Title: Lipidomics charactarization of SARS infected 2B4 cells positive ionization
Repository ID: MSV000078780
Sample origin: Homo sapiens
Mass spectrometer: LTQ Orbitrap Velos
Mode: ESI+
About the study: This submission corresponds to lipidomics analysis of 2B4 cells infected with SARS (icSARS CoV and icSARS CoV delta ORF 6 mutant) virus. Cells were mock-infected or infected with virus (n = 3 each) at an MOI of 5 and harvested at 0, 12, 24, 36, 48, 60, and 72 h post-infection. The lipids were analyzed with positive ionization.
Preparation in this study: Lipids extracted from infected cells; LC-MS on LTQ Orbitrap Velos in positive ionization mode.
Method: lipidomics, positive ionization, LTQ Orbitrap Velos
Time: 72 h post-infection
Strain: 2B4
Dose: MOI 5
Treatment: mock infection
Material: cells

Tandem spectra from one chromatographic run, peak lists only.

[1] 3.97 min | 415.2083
406.331 100
397.198 61
371.201 31
327.110 34
309.156 27
265.063 25
221.085 33
177.128 49
133.035 57
119.027 62

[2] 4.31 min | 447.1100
438.372 9
431.910 3
431.067 100
430.244 28
429.196 35
428.225 6
417.068 10
342.973 3
310.911 5
174.842 20

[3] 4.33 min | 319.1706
302.081 19
301.132 100
289.138 12
273.156 15
258.914 16
221.037 9
209.043 9
196.061 25
151.036 12
106.137 8

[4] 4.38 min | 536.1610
415.033 34
359.025 15
344.973 21
341.015 8
299.059 100
281.049 63
223.062 9
221.082 10
167.054 13
149.044 43

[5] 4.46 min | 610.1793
418.991 6
415.033 8
400.981 11
355.067 100
299.059 21
285.007 35
281.049 12
239.093 13
221.082 26
149.043 13

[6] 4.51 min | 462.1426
453.806 8
453.027 5
445.109 100
444.239 30
439.894 4
432.205 5
418.139 3
416.177 3
403.239 7
295.228 3

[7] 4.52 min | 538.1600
521.912 24
417.032 58
346.972 31
301.057 100
300.059 40
299.059 85
283.046 76
281.049 62
167.054 23
149.044 78

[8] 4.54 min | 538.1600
528.923 3
521.135 100
520.406 18
519.479 4
505.097 34
283.003 9
281.992 4
281.027 7

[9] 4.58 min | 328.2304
311.185 100
310.151 16
281.167 6
252.085 5
251.043 5
222.185 4
178.090 6
177.056 6
134.101 7
133.019 11

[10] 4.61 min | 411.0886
403.257 18
401.876 25
394.170 57
393.130 100
392.277 13
388.806 15
375.261 12
369.198 44
367.183 17
366.337 14

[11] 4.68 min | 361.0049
344.998 8
344.159 13
343.029 100
333.280 5
326.923 39
325.189 5
317.127 9
301.120 7
246.949 8
211.136 5

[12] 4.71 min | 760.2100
742.457 58
505.113 100
504.304 23
503.165 41
431.099 42
429.132 21
283.034 32
281.955 27
281.025 67
184.032 40

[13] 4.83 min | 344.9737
338.184 2
336.861 5
329.883 3
329.119 18
328.060 79
327.194 10
302.931 2
301.986 100
258.075 9
239.173 2

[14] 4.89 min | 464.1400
458.935 7
457.754 9
455.118 19
453.154 17
447.129 100
446.129 80
429.234 24
420.373 11
404.202 11
402.175 6

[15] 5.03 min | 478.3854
469.955 8
469.110 11
466.749 16
461.824 12
461.189 100
460.171 55
448.165 34
443.275 15
442.446 6
418.232 10

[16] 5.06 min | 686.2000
674.866 10
669.317 12
668.378 14
431.062 100
430.036 33
429.078 53
357.141 13
355.111 15
342.977 14
341.066 10

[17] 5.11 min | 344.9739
328.939 15
328.153 100
327.125 94
326.169 8
317.778 8
315.089 6
309.154 3
303.097 3
283.149 2
257.919 4

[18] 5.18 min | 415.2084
406.394 100
398.879 35
398.012 96
397.108 72
373.934 25
371.214 20
354.954 35
320.942 37
300.969 42
119.047 77

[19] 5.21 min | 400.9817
392.729 67
385.930 23
384.126 56
383.203 100
360.792 27
359.877 44
341.008 28
307.918 18
306.882 54
286.987 17

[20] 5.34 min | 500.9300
492.084 3
483.930 13
483.208 14
482.214 6
477.798 12
471.063 2
459.873 100
458.879 5
440.821 3
386.940 6

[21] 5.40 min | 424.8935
415.873 7
407.962 7
407.088 24
406.065 11
395.190 3
389.108 3
383.872 6
330.912 8
311.009 7
158.913 100

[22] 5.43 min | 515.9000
506.592 2
499.945 2
498.911 15
498.164 6
497.251 3
492.855 14
474.844 100
473.796 5
455.797 14
402.032 3

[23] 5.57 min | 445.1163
436.836 15
436.010 5
429.076 100
428.269 9
427.191 15
421.839 3
403.854 15
350.898 5
341.002 4
158.893 14

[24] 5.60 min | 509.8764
501.549 7
500.581 6
493.759 2
492.772 100
491.246 6
486.935 16
468.808 75
396.126 4

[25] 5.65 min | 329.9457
321.231 8
320.355 5
313.001 19
312.047 100
311.186 36
306.995 4
288.982 40
254.048 9
252.998 4
163.030 4

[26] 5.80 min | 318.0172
308.929 4
301.052 24
300.089 100
277.056 8
274.077 4
271.837 5
221.141 5
213.184 4
203.845 7
177.134 4

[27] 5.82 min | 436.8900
420.201 6
419.315 22
418.488 20
401.169 4
396.004 8
393.047 4
360.827 12
342.817 100
325.081 5
323.058 12

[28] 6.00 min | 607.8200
599.402 3
598.432 5
591.370 30
590.706 100
589.503 10
577.916 2
573.257 3
513.869 4
493.945 6
323.830 2

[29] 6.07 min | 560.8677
552.496 30
544.013 46
543.197 100
542.207 27
531.309 16
525.220 15
501.147 15
466.933 26
447.109 35
158.901 97

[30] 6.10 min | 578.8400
569.957 52
563.115 24
562.127 43
561.266 100
560.465 63
543.297 21
537.993 20
535.218 16
465.186 42
158.903 74
